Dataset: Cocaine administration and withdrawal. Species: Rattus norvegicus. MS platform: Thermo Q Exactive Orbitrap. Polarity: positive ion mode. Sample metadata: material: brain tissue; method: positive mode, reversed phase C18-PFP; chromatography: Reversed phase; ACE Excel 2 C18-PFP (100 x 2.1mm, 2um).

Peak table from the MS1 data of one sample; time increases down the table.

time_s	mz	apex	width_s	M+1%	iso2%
361	249.2	3.5e4	8	-	-
361	273.1	3.4e4	3	-	-
361	532.3	3.3e4	3	-	-
361	317.9	3.1e4	3	-	-
361	202.3	2.9e4	4	-	-
361	285.0	2.8e4	6	-	-
361	213.1	2.8e4	2	-	-
361	359.2	2.8e4	9	-	-
361	227.1	2.7e4	5	-	-
361	622.2	2.6e4	4	-	-
361	293.2	2.5e4	4	-	-
361	795.2	2.5e4	6	81	-
362	412.5	4.2e4	2	-	-
362	379.0	2.6e4	2	-	-
362	300.2	5.3e4	19	-	-
362	104.4	5.1e4	3	-	-
362	450.3	4.3e4	5	-	-
362	274.2	3.4e4	16	-	-
362	596.4	3.0e4	8	-	-
365	486.5	3.6e4	5	43	-
365	408.4	2.5e4	5	-	-
365	409.1	7.9e4	2	-	-
365	486.1	3.3e4	4	47	-
366	729.3	2.7e4	8	-	-
366	603.4	2.9e4	10	-	-
368	410.8	1.1e5	3	-	-
368	660.3	9.3e4	4	52	-
368	658.2	9.2e4	3	58	-
368	607.6	7.7e4	11	-	-
368	606.4	5.6e4	16	-	-
368	413.0	5.2e4	4	-	-
368	728.3	5.2e4	4	-	-
368	642.2	4.5e4	4	-	-
368	662.4	4.3e4	3	-	-
368	414.2	3.9e4	4	-	-
368	605.4	3.8e4	10	-	-
368	419.2	3.7e4	9	-	-
368	595.4	3.7e4	4	-	-
368	405.0	3.5e4	3	-	-
368	415.0	3.5e4	4	-	-
368	254.5	3.3e4	5	-	-
368	484.2	3.1e4	5	-	-
368	892.3	3.0e4	4	-	-
368	656.2	3.0e4	2	68	-
368	329.3	2.9e4	4	-	-
368	862.1	2.9e4	4	50	-
368	689.3	2.9e4	3	-	-
368	904.7	2.9e4	12	-	-
368	598.2	2.8e4	8	-	-
368	891.1	2.8e4	5	-	-
368	429.4	2.6e4	3	-	-
368	664.3	2.6e4	5	-	-
368	903.4	2.5e4	9	-	-
368	612.2	7.8e4	5	58	-
368	393.2	7.3e4	3	42	-
368	640.2	6.8e4	4	-	-
368	412.0	6.2e4	3	-	-
368	641.2	5.2e4	4	-	-
368	593.6	4.5e4	4	-	-
368	602.3	4.5e4	16	-	-
368	402.3	3.7e4	4	-	-
368	654.5	3.5e4	9	-	-
368	520.7	3.4e4	2	-	-
368	694.3	3.4e4	2	72	-
368	591.3	3.1e4	8	-	-
368	301.2	3.0e4	7	-	-
368	632.1	3.0e4	5	-	-
368	586.3	3.0e4	11	-	-
368	806.0	2.8e4	6	-	-
368	436.0	2.8e4	4	-	-
368	794.1	2.7e4	7	-	-
368	716.5	2.7e4	3	-	-
368	696.4	2.7e4	4	-	-
368	388.1	2.6e4	13	-	-
368	653.5	2.6e4	5	-	-
368	615.3	2.6e4	9	-	-
368	783.3	2.5e4	4	-	-
368	879.4	2.5e4	4	84	-
368	566.3	2.5e4	6	-	-
368	623.4	2.5e4	10	-	-
369	639.5	4.5e4	5	-	-
369	281.8	4.4e4	5	-	-
369	654.1	3.7e4	7	-	-
369	489.4	3.1e4	3	-	-
369	714.4	3.0e4	7	66	-
369	891.5	2.9e4	6	-	-
369	756.2	2.8e4	4	-	-
369	592.3	2.7e4	7	-	-
369	403.3	2.7e4	4	-	-
369	902.6	2.6e4	6	-	-
369	493.3	2.5e4	7	-	-
369	609.4	1.1e5	14	-	-
369	532.2	8.1e4	3	42	26
369	890.2	5.0e4	7	-	-
369	96.3	4.8e4	2	-	-
369	570.5	3.0e4	5	-	-
370	906.0	3.0e4	5	-	-
370	569.6	2.5e4	5	-	-
370	355.1	2.5e4	3	-	-
371	254.8	5.1e4	19	-	-
371	908.5	3.1e4	10	-	-
371	315.0	3.0e4	16	-	-
371	882.0	2.8e4	3	-	-
371	686.2	3.3e4	10	-	-
371	902.5	2.5e4	11	-	-
371	299.3	2.5e4	12	-	-
372	423.2	5.4e4	4	-	-
372	288.0	3.5e4	6	-	-
373	636.2	9.7e4	5	46	22
373	423.0	6.5e4	5	42	-
373	314.3	5.6e4	10	-	-
373	288.8	5.5e4	3	-	-
373	596.3	2.7e4	14	-	-
373	780.6	2.7e4	4	-	-
374	155.1	8.8e4	17	-	-
374	251.1	7.5e4	17	-	-
374	274.9	3.4e4	6	-	-
374	267.9	3.1e4	8	-	-
374	700.2	6.8e4	4	58	20
374	254.3	4.3e4	3	-	-
374	683.9	3.4e4	4	70	-
374	537.5	2.7e4	5	-	-
374	657.9	5.3e4	3	-	-
374	288.3	3.9e4	3	-	-
374	300.9	3.3e4	6	-	-
374	266.0	3.0e4	8	-	-
374	297.2	2.9e4	6	-	-
375	878.3	2.5e4	3	-	-
376	206.3	9.2e4	2	-	-
376	279.2	5.2e4	24	-	-
376	328.8	4.1e4	8	-	-
376	88.2	3.4e4	19	-	-
376	288.9	3.3e4	3	-	-
376	253.1	2.7e4	21	-	-
376	291.1	2.7e4	5	-	-
376	172.2	8.1e4	5	-	-
376	286.0	3.1e4	8	-	-
376	252.1	2.9e4	10	-	-
376	966.9	2.9e4	4	-	-
376	926.9	2.8e4	2	-	-
376	954.6	2.7e4	2	-	-
376	326.7	2.7e4	3	-	-
376	953.5	2.6e4	3	-	-
377	524.2	4.8e4	3	42	-
377	219.0	2.7e4	11	-	-
377	200.9	6.9e4	16	-	-
377	202.0	3.8e4	23	-	-
377	303.9	3.3e4	5	-	-
377	218.1	3.0e4	23	-	-
377	233.1	2.8e4	9	-	-
378	127.2	9.8e4	25	-	-
378	212.9	6.1e4	8	-	-
378	84.2	4.6e4	5	-	-
378	216.2	4.6e4	9	-	-
378	221.2	4.1e4	8	-	-
378	200.1	4.0e4	16	-	-
378	297.0	3.4e4	3	-	-
378	95.4	3.3e4	4	-	-
378	237.1	3.2e4	20	-	-
378	286.8	3.2e4	7	-	-
378	280.0	3.0e4	9	-	-
378	275.9	2.5e4	16	-	-
378	198.1	1.0e5	23	-	-
378	165.0	9.7e4	28	-	-
378	295.0	6.3e4	4	-	-
378	220.1	4.2e4	9	-	-
378	261.9	2.8e4	5	-	-
378	246.0	2.8e4	11	-	-
378	311.1	2.7e4	4	-	-
379	95.9	8.1e4	4	-	-
379	194.0	9.1e4	14	-	-
379	295.9	3.3e4	8	-	-
379	193.2	3.0e4	20	-	-
379	250.0	2.5e4	9	-	-
380	164.1	1.0e5	21	-	-
380	188.0	4.3e4	7	-	-
382	212.1	5.3e4	11	-	-
385	211.0	3.4e4	34	-	-
388	209.8	1.1e5	31	-	-
389	95.7	4.3e4	6	-	-
